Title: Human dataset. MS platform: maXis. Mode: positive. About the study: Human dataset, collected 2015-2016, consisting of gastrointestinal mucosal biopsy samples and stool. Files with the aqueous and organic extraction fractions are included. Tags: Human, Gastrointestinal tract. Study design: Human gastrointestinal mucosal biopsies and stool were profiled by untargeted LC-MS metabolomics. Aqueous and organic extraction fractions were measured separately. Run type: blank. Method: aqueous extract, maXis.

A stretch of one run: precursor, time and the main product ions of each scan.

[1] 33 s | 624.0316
393.9696 (3)  413.9753 (2)  415.9694 (2)  455.9859 (2)  475.9918 (3)
477.9880 (4)  540.0045 (11)  558.0142 (4)  622.0283 (100)

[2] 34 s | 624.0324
393.9696 (2)  413.9753 (2)  455.9856 (2)  475.9930 (2)  477.9877 (5)
540.0042 (12)  558.0139 (4)  622.0286 (100)  624.0321 (2)

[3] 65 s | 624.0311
393.9687 (3)  455.9857 (3)  475.9917 (3)  477.9876 (5)  540.0047 (12)
558.0146 (4)  622.0289 (100)  624.0311 (2)

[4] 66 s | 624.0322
393.9695 (4)  455.9853 (3)  475.9924 (3)  477.9883 (4)  540.0051 (12)
558.0150 (4)  622.0292 (100)  624.0321 (2)

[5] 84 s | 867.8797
146.0631 (17)  185.0547 (30)  203.0669 (17)  204.1341 (16)  231.0603 (68)
243.1391 (15)  245.0767 (21)  314.1660 (14)  317.2181 (25)  360.1011 (100)
361.1037 (18)  400.1694 (13)  413.1621 (15)  414.1577 (16)  459.1665 (34)
460.1711 (18)  473.1930 (14)  536.7154 (13)  574.2007 (37)  575.1964 (18)
673.2623 (24)  690.3293 (24)

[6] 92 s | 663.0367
110.0688 (8)  112.0393 (10)  120.0553 (7)  120.0798 (12)  125.9913 (6)
129.1004 (21)  155.0795 (9)  159.0906 (19)  173.0957 (7)  185.0641 (7)
185.0885 (9)  187.1087 (6)  231.1255 (9)  235.1073 (6)  314.1765 (8)
318.1469 (6)  333.9556 (6)  354.1715 (7)  396.1909 (6)  558.0234 (7)
622.0264 (100)  646.3798 (7)

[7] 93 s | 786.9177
110.0705 (82)  120.0822 (32)  129.1021 (100)  132.0793 (22)  136.0777 (36)
157.0928 (24)  159.0902 (60)  159.1110 (28)  183.1111 (28)  186.1261 (24)
187.1452 (29)  199.1099 (29)  214.1152 (23)  216.0942 (21)  228.1315 (20)
229.1177 (20)  240.1343 (51)  241.0762 (20)  242.1824 (22)  268.1265 (22)
286.1307 (21)  439.2339 (21)

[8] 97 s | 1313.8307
103.0575 (20)  120.0810 (29)  129.1009 (100)  138.0552 (31)  147.0858 (21)
159.0918 (96)  186.0770 (26)  204.0825 (26)  257.1970 (50)  261.1508 (20)
275.2141 (20)  356.2121 (23)  364.6692 (21)  366.1334 (32)  369.1966 (21)
378.2189 (21)  445.1754 (20)  535.2891 (19)  931.8042 (19)  959.4286 (19)
1231.6056 (24)  1236.6265 (21)

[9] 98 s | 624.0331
393.9705 (3)  413.9759 (3)  455.9862 (3)  475.9926 (4)  477.9883 (6)
540.0054 (13)  558.0160 (5)  622.0294 (100)

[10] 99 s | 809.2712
110.0716 (49)  120.0803 (78)  129.1013 (100)  130.0661 (21)  136.0749 (82)
143.1181 (18)  159.0894 (36)  169.0964 (19)  169.1324 (15)  171.1131 (17)
173.1303 (17)  187.1430 (21)  189.0866 (17)  197.1297 (21)  199.1036 (16)
201.1209 (31)  212.1020 (18)  213.0851 (29)  217.1333 (17)  226.1499 (17)
243.1361 (24)  328.1262 (18)

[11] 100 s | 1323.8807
120.0821 (100)  129.1022 (96)  136.0752 (46)  168.0714 (35)  183.1523 (31)
213.1692 (24)  214.1175 (31)  226.1204 (37)  228.1688 (46)  229.1193 (34)
233.1680 (33)  244.0948 (31)  261.1595 (32)  284.1266 (33)  390.2020 (27)
657.0893 (25)  673.8579 (25)  685.3755 (27)  713.1389 (43)  730.6483 (25)
912.8076 (27)  1198.7329 (25)

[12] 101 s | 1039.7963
110.0717 (32)  120.0819 (70)  129.1020 (100)  130.0666 (26)  136.0730 (41)
159.0927 (64)  169.1293 (23)  171.1109 (24)  185.0571 (24)  186.1403 (23)
211.1421 (32)  216.0983 (25)  229.1194 (24)  245.1295 (27)  275.2073 (37)
300.1495 (24)  316.1282 (27)  414.2321 (27)  529.2977 (29)  588.3201 (26)
716.4324 (26)  823.4977 (24)

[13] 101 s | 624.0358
331.9546 (2)  393.9721 (3)  413.9787 (2)  415.9740 (3)  455.9876 (4)
475.9952 (3)  477.9914 (7)  540.0078 (13)  558.0186 (4)  622.0327 (100)
624.0358 (2)

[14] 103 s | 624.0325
393.9691 (4)  413.9749 (2)  455.9862 (3)  475.9932 (3)  477.9884 (5)
540.0046 (11)  558.0162 (4)  622.0297 (100)  624.0318 (2)

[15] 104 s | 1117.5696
110.0699 (47)  120.0791 (100)  129.1021 (58)  136.0737 (50)  138.0539 (47)
159.0908 (45)  185.1617 (30)  199.1086 (29)  201.0852 (32)  201.1208 (29)
212.1200 (28)  216.1019 (39)  217.1351 (32)  226.0824 (30)  229.1178 (31)
235.1053 (29)  244.0924 (71)  246.1059 (52)  258.1086 (36)  357.1403 (50)
366.1396 (35)  470.2192 (47)

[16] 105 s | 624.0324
393.9692 (4)  455.9875 (2)  475.9926 (3)  477.9881 (5)  540.0057 (13)
541.0087 (2)  558.0146 (5)  622.0294 (100)  624.0333 (2)

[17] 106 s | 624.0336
393.9696 (4)  413.9765 (3)  415.9701 (2)  455.9859 (3)  475.9915 (3)
477.9892 (6)  540.0059 (14)  541.0073 (2)  558.0163 (5)  622.0295 (100)
624.0336 (2)

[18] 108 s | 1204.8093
110.0707 (61)  120.0800 (100)  126.0563 (37)  129.1022 (76)  130.0664 (36)
136.0744 (79)  138.0545 (88)  153.0640 (33)  159.0900 (42)  189.1209 (38)
201.0882 (35)  201.1239 (48)  204.0865 (71)  211.1472 (57)  226.1198 (40)
229.1180 (32)  240.1349 (36)  244.0901 (40)  262.1259 (32)  366.1379 (40)
654.8222 (33)  685.1153 (38)

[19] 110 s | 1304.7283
110.0708 (30)  120.0800 (55)  129.1019 (84)  136.0739 (79)  138.0534 (63)
158.0982 (26)  159.0921 (47)  168.0660 (42)  183.1116 (30)  185.0900 (30)
187.0750 (25)  204.0853 (100)  213.1518 (31)  215.1004 (27)  217.1334 (26)
284.1265 (29)  351.2112 (27)  366.1398 (55)  1015.5779 (27)  1135.1471 (30)
1148.2578 (28)  1299.1926 (26)

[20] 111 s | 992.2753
104.0543 (28)  110.0709 (43)  120.0797 (89)  129.1020 (100)  130.0634 (32)
136.0758 (78)  138.0530 (59)  141.1034 (37)  159.0901 (67)  160.0957 (36)
183.1494 (49)  185.1699 (34)  197.1272 (32)  204.0865 (32)  226.1194 (41)
227.0995 (34)  237.1329 (26)  270.1142 (39)  274.0909 (31)  288.1365 (32)
366.1392 (43)  472.2101 (29)

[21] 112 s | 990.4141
104.0535 (46)  110.0713 (52)  120.0810 (84)  129.1020 (89)  130.0643 (38)
136.0754 (100)  138.0552 (59)  159.0905 (83)  170.0621 (50)  173.1313 (47)
186.1238 (42)  199.1062 (44)  201.1221 (57)  204.0843 (43)  215.1402 (57)
226.1557 (48)  229.1210 (38)  244.0927 (50)  298.1355 (40)  366.1315 (50)
416.1576 (40)  642.3372 (42)

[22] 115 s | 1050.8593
104.0507 (32)  110.0689 (30)  120.0823 (42)  129.1016 (100)  136.0742 (32)
138.0528 (33)  157.0979 (32)  159.0912 (68)  168.0666 (35)  169.0699 (31)
169.0997 (31)  171.0772 (35)  173.1288 (30)  197.1275 (48)  216.0953 (50)
249.1542 (34)  257.1246 (31)  257.1963 (38)  260.1385 (42)  267.1478 (38)
270.1649 (31)  316.1208 (34)

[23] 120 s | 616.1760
107.0506 (8)  129.1026 (10)  156.9691 (7)  187.1046 (8)  213.1605 (8)
307.1660 (7)  352.9406 (8)  415.9698 (12)  439.8331 (8)  463.0392 (7)
544.1509 (10)  548.4160 (7)  555.1664 (10)  557.1603 (90)  558.1646 (29)
559.1628 (10)  575.2757 (7)  585.5239 (9)  588.2398 (7)  596.0712 (8)
598.1841 (7)  616.1749 (100)

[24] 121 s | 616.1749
158.9904 (8)  162.0782 (8)  162.9093 (8)  197.0786 (9)  225.7420 (9)
273.1151 (9)  283.0994 (8)  284.1673 (9)  289.9533 (8)  319.8431 (8)
362.1343 (12)  415.9814 (11)  442.0414 (8)  472.6833 (10)  492.7370 (9)
505.6844 (8)  507.7057 (10)  540.0063 (13)  557.1609 (45)  558.1672 (42)
614.1754 (10)  616.1779 (100)

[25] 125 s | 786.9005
103.0553 (9)  120.0796 (46)  129.1018 (61)  130.0652 (10)  136.0749 (15)
141.0656 (10)  159.0907 (17)  160.0951 (9)  167.0822 (11)  171.0772 (10)
173.1304 (11)  184.0730 (100)  185.0759 (13)  187.1091 (10)  215.1410 (9)
216.0955 (9)  216.1331 (10)  242.1457 (9)  262.1165 (10)  358.1407 (8)
519.2924 (9)  593.2969 (8)

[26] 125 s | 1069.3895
120.0797 (57)  126.0550 (28)  129.1012 (40)  130.0668 (45)  136.0745 (100)
138.0526 (33)  145.0964 (29)  159.0909 (42)  171.1115 (26)  187.1101 (28)
204.0883 (30)  266.1626 (30)  277.1176 (30)  302.1095 (26)  327.1974 (24)
421.2336 (34)  486.2554 (32)  490.3393 (24)  512.2888 (24)  650.3264 (26)
683.3811 (29)  896.4607 (33)

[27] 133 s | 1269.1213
91.0529 (23)  104.0518 (33)  119.0468 (38)  120.0787 (36)  129.0997 (22)
136.0762 (100)  143.1202 (22)  159.0885 (84)  184.0706 (25)  186.0727 (26)
226.1165 (34)  306.1513 (27)  311.1553 (25)  328.0934 (21)  376.1908 (22)
397.2655 (24)  398.2751 (22)  517.2318 (27)  519.2695 (24)  646.3683 (29)
681.3578 (24)  1252.5522 (23)

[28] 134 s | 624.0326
331.9524 (2)  393.9701 (3)  413.9749 (2)  455.9872 (3)  475.9911 (4)
477.9876 (5)  540.0052 (13)  558.0159 (4)  622.0289 (100)  624.0350 (3)

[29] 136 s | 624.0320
393.9702 (3)  413.9743 (3)  455.9853 (3)  475.9912 (3)  477.9872 (6)
540.0049 (13)  558.0146 (6)  622.0287 (100)  624.0336 (2)

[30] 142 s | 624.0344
393.9700 (4)  415.9713 (2)  455.9872 (3)  475.9942 (2)  477.9875 (5)
540.0054 (15)  558.0151 (4)  622.0289 (100)  624.0336 (3)

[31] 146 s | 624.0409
393.9753 (2)  413.9824 (2)  455.9926 (3)  475.9996 (3)  477.9954 (5)
540.0118 (13)  558.0253 (5)  622.0383 (100)

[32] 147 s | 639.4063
134.9393 (5)  136.0743 (4)  152.0548 (5)  170.9812 (4)  184.9860 (4)
196.9447 (4)  199.0929 (4)  215.0192 (4)  264.2658 (4)  293.0519 (4)
315.1502 (4)  324.1950 (4)  327.2300 (5)  335.1198 (6)  399.8717 (4)
419.1018 (4)  432.6591 (5)  443.2543 (4)  463.2962 (4)  552.3944 (4)
616.8314 (4)  639.4072 (100)

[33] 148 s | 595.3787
148.0881 (4)  152.0548 (4)  168.0852 (4)  223.0710 (4)  231.1137 (4)
277.9062 (5)  287.1979 (4)  335.1249 (7)  341.2902 (4)  361.1780 (4)
368.7157 (4)  369.7891 (4)  403.6728 (4)  418.2070 (4)  434.9777 (4)
435.1062 (4)  453.8422 (4)  509.2780 (4)  510.2576 (4)  514.0769 (4)
589.7020 (4)  595.3794 (100)

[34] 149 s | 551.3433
104.1035 (8)  182.0177 (7)  197.0469 (7)  221.1263 (7)  224.0594 (10)
225.0483 (7)  247.2307 (8)  249.0154 (7)  262.1052 (10)  277.2068 (8)
280.8875 (7)  292.0670 (7)  298.9592 (7)  349.3582 (7)  368.1019 (7)
369.8813 (8)  395.8159 (7)  404.2123 (8)  462.8594 (9)  471.1241 (7)
548.0613 (8)  551.3402 (100)

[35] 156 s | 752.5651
80.9309 (15)  109.1044 (15)  125.0006 (14)  127.0805 (14)  136.0744 (15)
171.1190 (15)  183.0462 (16)  184.0746 (61)  203.0890 (15)  203.1823 (23)
294.3199 (20)  299.8586 (15)  352.4028 (15)  361.2777 (100)  361.3237 (23)
362.2805 (17)  363.2885 (17)  389.3130 (18)  392.2940 (38)  393.3060 (15)
398.6719 (15)  652.6820 (15)

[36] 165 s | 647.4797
151.0077 (4)  159.9698 (4)  203.8308 (3)  213.0744 (4)  229.0042 (4)
243.0661 (3)  248.2285 (4)  266.2421 (4)  283.0977 (4)  310.1121 (4)
321.0373 (4)  373.1594 (3)  398.9293 (4)  401.8488 (5)  416.2654 (4)
453.9263 (4)  463.1118 (4)  477.3361 (4)  578.2221 (5)  604.6005 (4)
645.5566 (4)  647.4807 (100)

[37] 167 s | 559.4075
104.1058 (9)  184.0702 (7)  204.0992 (9)  204.9093 (6)  215.0564 (8)
240.0919 (6)  277.9246 (7)  284.8098 (7)  299.0426 (8)  301.1707 (7)
311.2788 (7)  317.9460 (7)  326.7968 (7)  337.1621 (7)  358.3405 (7)
419.0826 (8)  422.9615 (9)  432.0981 (10)  469.7845 (8)  501.0102 (8)
543.4192 (7)  559.4075 (100)

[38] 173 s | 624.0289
331.9496 (3)  393.9655 (3)  413.9687 (2)  415.9653 (3)  455.9828 (3)
475.9859 (4)  477.9841 (6)  540.0004 (14)  541.0034 (2)  558.0123 (5)
622.0239 (100)  624.0242 (3)

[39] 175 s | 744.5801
93.0762 (3)  123.1120 (3)  125.0001 (3)  125.1301 (3)  126.0613 (3)
133.0887 (3)  145.0720 (3)  149.1295 (6)  158.9673 (3)  184.0724 (100)
184.1252 (3)  185.0729 (8)  263.2274 (3)  308.2941 (7)  410.7793 (3)
417.1045 (3)  491.2494 (3)  603.5388 (3)  605.5489 (27)  606.5457 (11)
607.5569 (3)  744.5858 (4)

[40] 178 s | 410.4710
46.0361 (7)  99.0438 (5)  149.0215 (7)  167.0400 (6)  167.9802 (6)
183.8234 (5)  184.0759 (6)  197.0042 (6)  203.1505 (5)  205.1471 (5)
214.2502 (12)  225.1015 (8)  242.2836 (5)  257.0814 (6)  277.1026 (6)
280.2883 (7)  322.2774 (5)  323.1166 (5)  327.2388 (6)  371.1721 (6)
373.2238 (5)  410.4727 (100)

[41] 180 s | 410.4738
100.1115 (7)  154.9971 (7)  156.9783 (7)  169.0237 (8)  172.1128 (7)
183.0436 (7)  184.0738 (7)  198.1538 (10)  199.0052 (7)  205.0409 (7)
211.0407 (8)  212.0266 (7)  214.2513 (7)  237.1474 (9)  242.2934 (9)
243.2916 (12)  258.7779 (7)  281.2354 (7)  282.1298 (7)  297.0806 (7)
327.2201 (11)  410.4733 (100)

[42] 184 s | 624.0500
331.9589 (2)  393.9809 (3)  413.9851 (3)  455.9979 (3)  476.0042 (4)
478.0003 (5)  540.0195 (13)  558.0294 (5)  622.0446 (100)  624.0507 (2)

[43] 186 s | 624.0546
331.9648 (2)  393.9820 (4)  415.9845 (3)  456.0023 (3)  476.0107 (4)
478.0032 (5)  540.0229 (13)  558.0335 (5)  622.0485 (100)  624.0521 (2)

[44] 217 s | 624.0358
331.9531 (3)  351.9592 (2)  393.9691 (4)  413.9777 (3)  415.9704 (2)
455.9868 (3)  475.9913 (4)  477.9894 (7)  540.0056 (14)  541.0076 (2)
558.0151 (5)  622.0289 (100)  624.0342 (3)

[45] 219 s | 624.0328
331.9532 (3)  351.9581 (2)  393.9693 (4)  415.9700 (3)  455.9863 (3)
475.9928 (3)  477.9875 (8)  540.0054 (13)  558.0151 (5)  622.0294 (100)
624.0305 (3)

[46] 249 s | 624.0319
331.9521 (2)  393.9695 (4)  413.9753 (2)  415.9712 (2)  455.9871 (3)
475.9924 (3)  477.9878 (5)  540.0052 (13)  558.0156 (5)  622.0288 (100)
624.0330 (2)

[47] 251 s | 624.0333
393.9695 (3)  413.9757 (2)  455.9865 (2)  475.9918 (3)  477.9870 (4)
540.0048 (10)  558.0145 (3)  622.0292 (100)  624.0331 (2)

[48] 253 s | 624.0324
393.9687 (3)  413.9758 (2)  415.9714 (2)  455.9840 (2)  475.9912 (3)
477.9887 (4)  540.0049 (12)  558.0135 (4)  622.0286 (100)  624.0327 (2)

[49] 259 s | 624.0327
393.9695 (3)  415.9712 (2)  455.9855 (2)  475.9940 (3)  477.9875 (5)
540.0051 (12)  541.0078 (2)  558.0148 (5)  622.0291 (100)  624.0328 (2)

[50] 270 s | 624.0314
393.9691 (3)  413.9749 (2)  455.9861 (2)  475.9923 (3)  477.9876 (5)
540.0043 (13)  558.0142 (4)  622.0286 (100)  624.0303 (2)

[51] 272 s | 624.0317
393.9686 (3)  413.9758 (2)  455.9856 (3)  475.9922 (3)  477.9880 (5)
540.0051 (13)  558.0139 (4)  622.0289 (100)  624.0316 (2)

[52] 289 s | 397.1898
113.9630 (22)  115.9590 (100)  128.9592 (22)  129.9711 (15)  133.9691 (40)
170.0022 (19)  175.9786 (22)  189.9825 (17)  226.9287 (17)  229.9312 (16)
243.9340 (19)  248.9882 (17)  283.9656 (17)  295.9792 (23)  313.9361 (21)
329.9591 (22)  331.2109 (16)  331.9580 (20)  371.9620 (25)  373.6819 (16)
373.9585 (25)  393.9698 (20)

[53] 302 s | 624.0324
393.9693 (3)  455.9857 (3)  475.9927 (3)  477.9879 (5)  540.0049 (10)
558.0152 (3)  622.0286 (100)  624.0330 (2)

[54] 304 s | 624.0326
393.9706 (3)  455.9861 (2)  475.9919 (3)  477.9883 (5)  540.0046 (12)
558.0151 (4)  622.0283 (100)  624.0314 (2)

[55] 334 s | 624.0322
331.9521 (2)  393.9704 (3)  413.9761 (3)  455.9870 (3)  475.9917 (3)
477.9872 (5)  540.0054 (13)  558.0159 (5)  622.0287 (100)  624.0326 (2)

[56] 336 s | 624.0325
331.9534 (2)  393.9695 (3)  413.9756 (2)  415.9723 (2)  455.9854 (3)
475.9921 (3)  477.9873 (6)  540.0050 (15)  541.0062 (2)  558.0151 (5)
622.0291 (100)  624.0322 (2)

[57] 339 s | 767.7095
103.0522 (24)  110.0707 (66)  117.0578 (26)  120.0805 (75)  129.0624 (22)
129.1013 (100)  136.0738 (88)  137.0763 (38)  159.0924 (33)  169.1318 (24)
170.0606 (26)  184.1046 (24)  201.1228 (31)  202.0798 (23)  231.0712 (25)
231.1152 (23)  240.1378 (34)  242.1514 (23)  249.1164 (22)  311.1358 (26)
387.2449 (24)  412.7853 (31)

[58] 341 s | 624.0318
393.9698 (4)  413.9771 (2)  415.9720 (2)  455.9871 (3)  475.9933 (3)
477.9882 (5)  540.0056 (13)  558.0159 (5)  622.0294 (100)  624.0326 (3)

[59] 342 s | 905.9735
110.0713 (30)  120.0824 (83)  129.1024 (100)  130.0634 (33)  136.0752 (43)
159.0901 (23)  169.0957 (18)  169.1320 (25)  171.1121 (22)  173.0899 (16)
173.1270 (25)  183.1080 (18)  201.1245 (31)  203.0648 (17)  212.1026 (27)
216.1310 (22)  240.1288 (20)  245.1268 (18)  251.1248 (16)  355.1612 (17)
412.2202 (22)  813.1367 (18)

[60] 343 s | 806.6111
101.0710 (20)  103.0531 (17)  110.0702 (36)  120.0793 (75)  121.0836 (18)
129.1024 (100)  130.0638 (23)  136.0748 (58)  159.0911 (46)  173.1265 (23)
183.1123 (24)  186.1203 (17)  197.1289 (17)  199.1049 (19)  201.1234 (23)
213.0854 (22)  214.1581 (17)  237.1343 (21)  240.0907 (19)  243.1123 (17)
257.1226 (19)  284.1315 (15)

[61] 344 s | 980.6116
110.0716 (28)  120.0801 (51)  126.0550 (30)  129.1018 (100)  136.0750 (84)
159.0911 (74)  169.0968 (30)  183.1108 (31)  183.1510 (25)  204.0858 (50)
213.1537 (35)  214.1156 (28)  223.1413 (27)  225.1183 (31)  226.1502 (27)
241.0791 (29)  346.1295 (25)  494.2488 (27)  497.2686 (30)  538.2969 (29)
671.3342 (28)  684.3554 (29)

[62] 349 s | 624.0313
331.9529 (2)  393.9690 (4)  413.9771 (3)  415.9718 (2)  455.9863 (3)
475.9928 (4)  477.9889 (6)  540.0052 (14)  558.0162 (4)  622.0290 (100)
624.0329 (2)

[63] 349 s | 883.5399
101.0728 (28)  110.0701 (52)  120.0798 (99)  121.0837 (40)  129.1020 (100)
136.0753 (72)  155.0845 (23)  157.1318 (36)  159.0893 (86)  169.1320 (35)
173.1273 (25)  185.0930 (31)  186.1279 (24)  187.0715 (24)  199.0684 (24)
201.1244 (43)  202.0809 (27)  205.1010 (24)  215.1397 (48)  216.0956 (36)
240.1332 (34)  355.1591 (23)
